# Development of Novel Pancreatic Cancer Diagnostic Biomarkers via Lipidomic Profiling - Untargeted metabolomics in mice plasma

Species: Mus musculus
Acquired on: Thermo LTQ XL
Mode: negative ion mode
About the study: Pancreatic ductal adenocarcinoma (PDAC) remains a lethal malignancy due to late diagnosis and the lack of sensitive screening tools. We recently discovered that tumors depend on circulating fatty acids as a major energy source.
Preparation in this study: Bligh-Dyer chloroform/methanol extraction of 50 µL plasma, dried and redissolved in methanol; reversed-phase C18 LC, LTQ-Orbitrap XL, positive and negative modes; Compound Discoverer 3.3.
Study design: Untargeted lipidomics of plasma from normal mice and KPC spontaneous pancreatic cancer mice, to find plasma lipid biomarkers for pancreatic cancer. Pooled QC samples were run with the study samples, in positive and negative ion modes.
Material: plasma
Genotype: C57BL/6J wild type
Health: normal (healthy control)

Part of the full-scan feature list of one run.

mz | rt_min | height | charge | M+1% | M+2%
313.3 | 7.39 | 1.3e5 | - | - | -
257.2 | 7.39 | 1.3e5 | - | - | -
341.3 | 7.39 | 1.2e5 | - | - | -
453.4 | 7.39 | 1.2e5 | - | - | -
355.3 | 7.39 | 1.1e5 | - | - | -
764.5 | 7.39 | 1.1e5 | - | - | -
722.5 | 7.40 | 1.2e6 | 1 | 44 | -
146.0 | 7.40 | 1.8e5 | - | - | -
303.2 | 7.40 | 1.3e5 | - | - | -
740.5 | 7.40 | 1.2e5 | - | - | -
77.2 | 7.40 | 1.1e5 | - | - | -
77.2 | 7.42 | 1.3e5 | - | - | -
215.0 | 7.42 | 1.3e5 | - | - | -
93.4 | 7.42 | 1.2e5 | - | - | -
383.4 | 7.43 | 8.6e4 | - | - | -
748.5 | 7.44 | 3.5e5 | 1 | 45 | -
439.4 | 7.44 | 1.1e5 | - | - | -
369.3 | 7.44 | 9.6e4 | - | - | -
425.4 | 7.45 | 8.0e4 | - | - | -
160.9 | 7.46 | 8.3e4 | - | - | -
173.0 | 7.47 | 4.0e5 | - | - | -
229.0 | 7.56 | 2.5e4 | - | - | -
669.6 | 7.56 | 1.9e4 | - | - | -
173.1 | 7.57 | 3.7e4 | - | - | -
187.1 | 7.57 | 2.5e4 | - | - | -
138.0 | 7.57 | 2.3e4 | - | - | -
113.0 | 7.58 | 6.0e4 | - | - | -
115.3 | 7.58 | 2.9e4 | - | - | -
201.1 | 7.58 | 2.0e4 | - | - | -
816.6 | 7.60 | 2.8e4 | - | - | -
255.2 | 7.64 | 1.9e4 | - | - | -
778.6 | 7.67 | 3.4e4 | - | - | -
250.1 | 7.68 | 7.8e4 | - | - | -
239.1 | 7.68 | 2.7e4 | - | - | -
805.6 | 7.76 | 3.5e4 | - | - | -
790.5 | 7.76 | 1.6e4 | - | - | -
804.6 | 7.82 | 7.9e4 | - | - | -
103.0 | 7.84 | 1.9e5 | - | - | -
766.5 | 7.96 | 6.4e4 | 1 | 50 | -
854.6 | 7.96 | 4.9e4 | 1 | 52 | -
115.3 | 7.96 | 2.6e4 | - | - | -
572.4 | 7.96 | 2.4e4 | - | - | -
153.0 | 7.96 | 2.2e4 | - | - | -
495.3 | 7.97 | 5.5e4 | - | - | -
160.9 | 7.97 | 1.9e4 | - | - | -
360.3 | 7.97 | 1.8e4 | - | - | -
742.5 | 8.16 | 2.8e4 | - | - | -
187.0 | 8.18 | 1.3e5 | - | - | -
175.0 | 8.18 | 1.0e5 | - | - | -
207.0 | 8.18 | 4.6e4 | - | - | -
145.0 | 8.18 | 2.0e4 | - | - | -
830.6 | 8.21 | 8.9e4 | 1 | 42 | -
160.9 | 8.21 | 3.4e4 | - | - | -
193.0 | 8.22 | 3.3e4 | - | - | -
201.0 | 8.22 | 2.1e4 | - | - | -
139.0 | 8.32 | 2.2e4 | - | - | -
229.1 | 8.33 | 3.4e4 | - | - | -
77.2 | 8.33 | 2.2e4 | - | - | -
115.3 | 8.35 | 3.6e4 | - | - | -
327.3 | 8.35 | 2.2e4 | - | - | -
669.6 | 8.35 | 2.1e4 | - | - | -
155.0 | 8.35 | 2.0e4 | - | - | -
157.0 | 8.36 | 2.6e4 | - | - | -
145.1 | 8.37 | 2.2e4 | - | - | -
201.1 | 8.44 | 2.4e4 | - | - | -
229.1 | 8.45 | 2.9e4 | - | - | -
193.0 | 8.45 | 2.8e4 | - | - | -
173.0 | 8.46 | 2.4e5 | - | - | -
103.0 | 8.46 | 3.1e4 | - | - | -
138.0 | 8.46 | 2.6e4 | - | - | -
543.5 | 8.50 | 5.6e4 | - | - | -
856.6 | 8.56 | 5.2e4 | 1 | 50 | -
609.6 | 8.56 | 4.4e4 | - | - | -
115.3 | 8.56 | 3.2e4 | - | - | -
299.3 | 8.57 | 3.3e4 | - | - | -
115.3 | 8.60 | 3.4e4 | - | - | -
285.2 | 8.60 | 3.4e4 | - | - | -
113.0 | 8.64 | 2.1e5 | - | - | -
271.2 | 8.64 | 3.4e4 | - | - | -
313.3 | 8.64 | 3.2e4 | - | - | -
327.3 | 8.64 | 3.0e4 | - | - | -
157.0 | 8.65 | 3.6e4 | - | - | -
139.0 | 8.65 | 3.3e4 | - | - | -
229.1 | 8.66 | 3.5e4 | - | - | -
155.0 | 8.67 | 2.7e4 | - | - | -
229.1 | 8.71 | 3.8e4 | - | - | -
146.0 | 8.71 | 3.4e4 | - | - | -
181.0 | 8.71 | 3.3e4 | - | - | -
249.0 | 8.72 | 4.9e4 | - | - | -
173.1 | 8.74 | 5.3e4 | - | - | -
187.1 | 8.74 | 3.7e4 | - | - | -
239.1 | 8.77 | 2.5e4 | - | - | -
844.6 | 8.80 | 2.4e4 | - | - | -
115.3 | 8.82 | 2.8e4 | - | - | -
229.2 | 8.84 | 2.6e4 | - | - | -
77.2 | 8.84 | 2.1e4 | - | - | -
806.6 | 8.89 | 2.3e4 | - | - | -
669.6 | 8.91 | 2.3e4 | - | - | -
115.4 | 8.92 | 2.6e4 | - | - | -
138.0 | 8.93 | 2.8e4 | - | - | -
159.0 | 8.93 | 1.8e4 | - | - | -
171.0 | 8.93 | 1.7e4 | - | - | -
832.6 | 8.99 | 7.4e4 | 1 | 52 | -
175.0 | 9.01 | 4.7e4 | - | - | -
527.4 | 9.01 | 3.9e4 | - | - | -
103.0 | 9.01 | 3.7e4 | - | - | -
160.9 | 9.01 | 2.8e4 | - | - | -
111.0 | 9.02 | 5.5e4 | - | - | -
193.0 | 9.02 | 2.7e4 | - | - | -
77.2 | 9.07 | 2.0e4 | - | - | -
638.6 | 9.12 | 3.2e4 | - | - | -
664.6 | 9.18 | 3.7e4 | - | - | -
855.7 | 9.18 | 3.4e4 | - | - | -
215.1 | 9.29 | 2.8e4 | - | - | -
341.3 | 9.29 | 2.5e4 | - | - | -
355.3 | 9.29 | 2.4e4 | - | - | -
229.2 | 9.30 | 3.9e4 | - | - | -
201.1 | 9.35 | 3.1e4 | - | - | -
664.6 | 9.41 | 2.9e4 | - | - | -
690.6 | 9.47 | 1.2e5 | 1 | 47 | -
327.3 | 9.47 | 2.9e4 | - | - | -
527.4 | 9.62 | 9.3e4 | - | - | -
115.3 | 9.64 | 6.9e4 | - | - | -
146.0 | 9.64 | 5.7e4 | - | - | -
684.6 | 9.65 | 1.2e5 | 1 | 47 | -
854.7 | 9.65 | 8.5e4 | 1 | 47 | -
710.6 | 9.65 | 7.9e4 | - | - | -
828.7 | 9.65 | 6.7e4 | 1 | 61 | -
115.3 | 9.70 | 3.9e4 | - | - | -
113.0 | 9.76 | 4.0e5 | - | - | -
157.0 | 9.76 | 5.1e4 | - | - | -
257.2 | 9.76 | 4.3e4 | - | - | -
187.1 | 9.76 | 3.5e4 | - | - | -
327.3 | 9.76 | 3.2e4 | - | - | -
201.1 | 9.76 | 3.0e4 | - | - | -
341.3 | 9.76 | 2.7e4 | - | - | -
285.2 | 9.77 | 4.7e4 | - | - | -
243.2 | 9.77 | 4.5e4 | - | - | -
299.3 | 9.77 | 4.2e4 | - | - | -
271.2 | 9.77 | 4.0e4 | - | - | -
313.3 | 9.77 | 3.6e4 | - | - | -
678.6 | 9.87 | 2.9e4 | - | - | -
229.2 | 9.89 | 4.4e4 | - | - | -
139.0 | 9.90 | 6.7e4 | - | - | -
571.5 | 9.92 | 1.3e5 | 1 | 42 | -
181.0 | 9.93 | 9.9e4 | - | - | -
316.9 | 9.93 | 9.3e4 | - | - | -
115.3 | 9.93 | 3.7e4 | - | - | -
384.9 | 10.01 | 3.1e4 | - | - | -
239.0 | 10.01 | 2.9e4 | - | - | -
249.0 | 10.11 | 1.6e5 | - | - | -
155.0 | 10.11 | 5.5e4 | - | - | -
103.0 | 10.11 | 3.4e4 | - | - | -
229.2 | 10.19 | 3.1e4 | - | - | -
115.3 | 10.19 | 2.6e4 | - | - | -
138.0 | 10.24 | 2.0e4 | - | - | -
146.0 | 10.30 | 3.1e4 | - | - | -
77.2 | 10.30 | 2.6e4 | - | - | -
857.7 | 10.31 | 9.1e4 | 1 | 55 | -
831.7 | 10.31 | 3.9e4 | 1 | 46 | -
669.6 | 10.31 | 2.1e4 | - | - | -
187.0 | 10.32 | 4.7e4 | - | - | -
103.0 | 10.32 | 1.5e4 | - | - | -
115.4 | 10.40 | 2.3e4 | - | - | -
171.0 | 10.40 | 2.0e4 | - | - | -
698.6 | 10.43 | 7.9e4 | 1 | 49 | -
641.6 | 10.47 | 4.1e4 | - | - | -
201.1 | 10.49 | 2.3e4 | - | - | -
138.0 | 10.49 | 2.3e4 | - | - | -
257.2 | 10.57 | 3.3e4 | - | - | -
243.2 | 10.57 | 3.2e4 | - | - | -
299.3 | 10.57 | 3.2e4 | - | - | -
285.2 | 10.57 | 2.9e4 | - | - | -
271.2 | 10.57 | 2.8e4 | - | - | -
313.3 | 10.57 | 2.7e4 | - | - | -
327.3 | 10.57 | 2.4e4 | - | - | -
187.1 | 10.68 | 3.0e4 | - | - | -
656.6 | 10.69 | 4.4e4 | - | - | -
666.6 | 10.71 | 2.0e5 | 1 | 44 | -
692.6 | 10.72 | 3.7e5 | 1 | 47 | -
682.6 | 10.72 | 1.0e5 | 1 | 46 | -
115.4 | 10.76 | 3.7e4 | - | - | -
229.2 | 10.76 | 3.5e4 | - | - | -
169.0 | 10.77 | 1.0e5 | - | - | -
694.6 | 10.77 | 4.1e4 | - | - | -
146.0 | 10.77 | 3.1e4 | - | - | -
187.1 | 10.84 | 2.6e4 | - | - | -
327.3 | 10.93 | 2.1e4 | - | - | -
201.1 | 10.94 | 2.6e4 | - | - | -
692.6 | 11.02 | 3.0e4 | - | - | -
201.1 | 11.10 | 2.3e4 | - | - | -
229.2 | 11.13 | 2.9e4 | - | - | -
175.0 | 11.13 | 2.2e4 | - | - | -
146.0 | 11.24 | 2.2e4 | - | - | -
313.3 | 11.33 | 2.7e4 | - | - | -
146.0 | 11.36 | 2.8e4 | - | - | -
712.6 | 11.39 | 7.9e4 | 1 | 44 | -
313.3 | 11.51 | 2.3e4 | - | - | -
680.6 | 11.67 | 1.2e5 | 1 | 44 | -
670.6 | 11.67 | 4.1e4 | - | - | -
229.2 | 11.68 | 2.6e4 | - | - | -
175.0 | 11.70 | 2.6e4 | - | - | -
599.5 | 11.78 | 1.5e5 | 1 | 43 | -
285.2 | 11.78 | 3.5e4 | - | - | -
115.3 | 11.78 | 2.9e4 | - | - | -
313.3 | 11.92 | 2.5e4 | - | - | -
306.9 | 11.93 | 3.9e4 | - | - | -
129.0 | 11.97 | 2.2e4 | - | - | -
187.0 | 12.05 | 2.4e4 | - | - | -
175.0 | 12.08 | 2.5e4 | - | - | -
115.3 | 12.14 | 2.4e4 | - | - | -
141.0 | 12.15 | 2.0e4 | - | - | -
229.2 | 12.33 | 3.6e4 | - | - | -
257.2 | 12.33 | 3.5e4 | - | - | -
115.4 | 12.33 | 3.2e4 | - | - | -
299.3 | 12.33 | 3.0e4 | - | - | -
313.3 | 12.33 | 2.8e4 | - | - | -
327.3 | 12.33 | 2.6e4 | - | - | -
859.7 | 12.39 | 3.5e4 | - | - | -
187.0 | 12.40 | 3.1e4 | - | - | -
201.1 | 12.40 | 2.4e4 | - | - | -
229.2 | 12.44 | 2.9e4 | - | - | -
187.1 | 12.49 | 2.7e4 | - | - | -
669.6 | 12.56 | 3.2e4 | - | - | -
187.1 | 12.63 | 2.4e4 | - | - | -
684.6 | 12.75 | 7.7e4 | - | - | -
694.6 | 12.77 | 2.7e5 | - | - | -
696.6 | 12.77 | 2.7e4 | - | - | -
695.6 | 12.80 | 1.1e5 | - | - | -
685.6 | 12.81 | 3.4e4 | - | - | -
229.2 | 12.91 | 2.9e4 | - | - | -
175.0 | 12.94 | 2.4e4 | - | - | -
271.2 | 13.01 | 2.2e4 | - | - | -
115.3 | 13.09 | 3.4e4 | - | - | -
257.2 | 13.09 | 2.5e4 | - | - | -
299.3 | 13.15 | 2.5e4 | - | - | -
146.0 | 13.17 | 2.2e4 | - | - | -
187.0 | 13.19 | 2.4e4 | - | - | -
271.2 | 13.20 | 2.3e4 | - | - | -
243.2 | 13.29 | 2.4e4 | - | - | -
146.0 | 13.38 | 2.3e4 | - | - | -
187.0 | 13.41 | 2.2e4 | - | - | -
313.3 | 14.00 | 2.2e4 | - | - | -
187.0 | 14.00 | 2.0e4 | - | - | -
115.3 | 14.09 | 2.4e4 | - | - | -
627.6 | 14.22 | 1.1e5 | 1 | 52 | -
299.3 | 14.38 | 2.9e4 | - | - | -
285.2 | 14.38 | 2.9e4 | - | - | -
243.2 | 14.38 | 2.4e4 | - | - | -
313.3 | 14.42 | 2.9e4 | - | - | -
452.9 | 14.59 | 2.3e4 | - | - | -
229.2 | 14.79 | 2.7e4 | - | - | -
187.0 | 14.79 | 2.6e4 | - | - | -
271.2 | 14.79 | 2.5e4 | - | - | -
257.2 | 14.92 | 2.5e4 | - | - | -
115.3 | 14.94 | 3.2e4 | - | - | -
257.2 | 15.43 | 2.3e4 | - | - | -
242.9 | 15.52 | 3.7e4 | - | - | -
173.1 | 15.52 | 3.4e4 | - | - | -
115.3 | 15.52 | 3.0e4 | - | - | -
187.0 | 15.66 | 2.2e4 | - | - | -
257.2 | 15.78 | 2.3e4 | - | - | -
141.0 | 15.91 | 2.9e4 | - | - | -
187.0 | 16.16 | 2.1e4 | - | - | -
157.0 | 16.19 | 6.8e4 | - | - | -
115.3 | 16.19 | 3.5e4 | - | - | -
115.3 | 16.50 | 2.9e4 | - | - | -
105.0 | 16.50 | 2.6e4 | - | - | -
173.1 | 16.51 | 3.4e4 | - | - | -
187.0 | 16.58 | 3.0e4 | - | - | -
115.3 | 16.93 | 3.2e4 | - | - | -
139.0 | 17.08 | 1.4e5 | - | - | -
115.3 | 17.08 | 2.8e4 | - | - | -
242.9 | 17.09 | 2.5e4 | - | - | -
97.0 | 17.15 | 3.9e4 | - | - | -
105.0 | 17.15 | 2.7e4 | - | - | -
219.0 | 17.27 | 3.3e4 | - | - | -
159.0 | 17.38 | 3.2e4 | - | - | -
159.0 | 17.45 | 4.8e4 | - | - | -
306.9 | 17.46 | 8.3e4 | - | - | -
238.9 | 17.46 | 8.3e4 | - | - | -
130.0 | 17.46 | 4.5e4 | - | - | -
129.0 | 17.54 | 1.1e5 | - | - | -
155.0 | 17.57 | 3.2e5 | - | - | -
113.0 | 17.58 | 1.9e6 | - | - | -
249.0 | 17.58 | 1.2e6 | - | - | -
316.9 | 17.58 | 7.3e5 | - | - | -
181.0 | 17.58 | 6.1e5 | - | - | -
384.9 | 17.58 | 2.9e5 | - | - | -
310.9 | 17.58 | 2.0e5 | - | - | -
378.9 | 17.58 | 1.4e5 | - | - | -
452.9 | 17.58 | 1.2e5 | - | - | -
295.0 | 17.58 | 1.2e5 | - | - | -
159.0 | 17.61 | 3.1e5 | - | - | -
227.0 | 17.63 | 2.3e5 | - | - | -
269.0 | 17.63 | 6.3e4 | - | - | -
242.9 | 17.64 | 3.9e5 | - | - | -
278.9 | 17.72 | 5.4e4 | - | - | -
159.0 | 17.73 | 4.5e5 | 1 | 14 | -
145.0 | 17.73 | 8.0e4 | - | - | -
147.0 | 17.73 | 5.8e4 | - | - | -
175.0 | 17.74 | 1.5e6 | - | - | -
304.9 | 17.74 | 3.9e5 | - | - | -
161.0 | 17.74 | 3.0e5 | - | - | -
189.0 | 17.74 | 2.7e5 | - | - | -
288.9 | 17.74 | 2.6e5 | - | - | -
164.9 | 17.74 | 1.3e5 | - | - | -
262.9 | 17.74 | 1.2e5 | - | - | -
173.0 | 17.74 | 9.0e4 | - | - | -
139.0 | 17.74 | 6.5e4 | - | - | -
131.0 | 17.74 | 5.8e4 | - | - | -
147.0 | 18.11 | 2.6e4 | - | - | -
254.9 | 18.60 | 2.8e4 | - | - | -
378.9 | 19.35 | 2.9e4 | - | - | -
130.0 | 19.43 | 2.8e4 | - | - | -
184.9 | 19.77 | 2.7e4 | - | - | -
238.9 | 19.90 | 3.0e4 | - | - | -
